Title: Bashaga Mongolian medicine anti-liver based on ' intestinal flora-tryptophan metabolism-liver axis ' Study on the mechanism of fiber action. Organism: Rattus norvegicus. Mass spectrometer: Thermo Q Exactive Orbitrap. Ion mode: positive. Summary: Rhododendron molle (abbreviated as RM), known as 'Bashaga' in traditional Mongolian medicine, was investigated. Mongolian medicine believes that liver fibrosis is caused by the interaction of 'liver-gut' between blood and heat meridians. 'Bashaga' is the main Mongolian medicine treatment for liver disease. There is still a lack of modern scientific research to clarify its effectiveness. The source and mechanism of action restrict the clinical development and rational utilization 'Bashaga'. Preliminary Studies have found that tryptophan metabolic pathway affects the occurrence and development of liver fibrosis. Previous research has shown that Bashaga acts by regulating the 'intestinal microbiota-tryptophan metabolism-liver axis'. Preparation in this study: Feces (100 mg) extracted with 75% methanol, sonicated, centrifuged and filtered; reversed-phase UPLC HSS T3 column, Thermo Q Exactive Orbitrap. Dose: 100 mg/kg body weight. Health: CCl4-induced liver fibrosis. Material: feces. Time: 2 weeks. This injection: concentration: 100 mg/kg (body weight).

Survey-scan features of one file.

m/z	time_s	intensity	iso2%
675.5396	576	1.9e6	-
507.3686	576	1.3e6	-
677.4620	576	1.2e6	-
311.2578	576	4.6e5	-
491.3732	576	4.2e5	-
359.2012	576	3.7e5	-
473.3084	576	3.5e5	-
370.2947	576	3.2e5	-
201.2367	576	1.8e5	-
347.2190	578	2.6e6	-
485.3565	578	1.8e6	-
310.2738	578	1.7e6	-
307.2266	578	1.6e6	-
325.2372	578	1.4e6	-
633.4362	578	1.1e6	-
655.4490	578	8.9e5	-
433.3676	578	7.7e5	-
593.3318	578	7.4e5	-
263.1575	578	6.8e5	-
657.9267	578	6.4e5	-
499.3239	578	5.7e5	-
275.2005	578	5.0e5	-
415.3569	578	4.4e5	-
403.2837	578	3.0e5	-
432.2665	578	3.0e5	-
201.2330	578	2.7e5	-
717.3945	578	2.1e5	-
359.2943	580	2.6e6	-
321.2399	580	2.5e6	-
463.3423	580	2.4e6	-
424.3267	580	2.3e6	-
396.2040	580	2.1e6	-
309.2784	580	1.3e6	-
394.2036	580	7.6e5	-
429.2820	580	6.3e5	-
179.1430	580	4.0e5	-
327.2893	580	2.9e5	-
289.2161	580	1.9e5	-
245.2262	582	2.3e6	-
441.3297	582	1.8e6	-
453.3359	582	1.4e6	-
343.2216	582	7.7e5	-
443.8072	582	7.7e5	-
611.4237	582	7.6e5	-
471.3455	582	5.0e5	-
411.3256	584	2.0e6	-
399.3257	584	1.5e6	-
323.2215	584	9.6e5	-
417.3361	584	9.4e5	-
432.8162	584	7.6e5	-
864.6251	584	5.5e5	-
546.3531	584	3.8e5	-
635.9143	584	3.4e5	-
618.4203	584	3.4e5	-
662.4455	584	2.5e5	-
820.5985	586	2.1e6	-
369.3514	586	2.1e6	-
380.3005	586	1.9e6	-
589.4102	586	9.8e5	-
421.7943	586	9.1e5	-
419.3155	586	7.5e5	-
344.3158	586	7.3e5	-
385.2560	586	7.3e5	-
341.3050	586	5.6e5	-
345.2036	586	5.0e5	-
595.4537	586	4.7e5	-
110.5221	586	4.6e5	-
410.8035	586	4.1e5	-
399.3576	586	4.0e5	-
363.2888	586	4.0e5	-
613.9009	586	3.7e5	-
592.3896	586	2.8e5	-
431.3521	586	2.7e5	-
300.2896	589	2.0e6	-
439.3569	589	1.9e6	-
501.3391	589	1.2e6	-
567.3972	589	7.7e5	-
781.5266	589	7.6e5	-
427.3207	589	6.7e5	-
324.2531	589	5.6e5	-
467.3130	589	5.0e5	-
367.3359	589	4.5e5	-
358.2948	589	4.3e5	-
484.3508	589	4.2e5	-
597.4124	589	3.8e5	-
706.4730	589	3.0e5	-
336.2377	589	2.8e5	-
634.4393	589	2.6e5	-
461.3247	589	2.1e5	-
149.1325	591	2.5e6	-
191.1794	591	2.3e6	-
482.3987	591	2.2e6	-
205.1587	591	2.2e6	-
393.3149	591	2.2e6	-
459.3447	591	2.0e6	-
161.1325	591	2.0e6	-
163.1481	591	1.9e6	-
187.1481	591	1.9e6	-
147.1168	591	1.8e6	-
159.1169	591	1.5e6	-
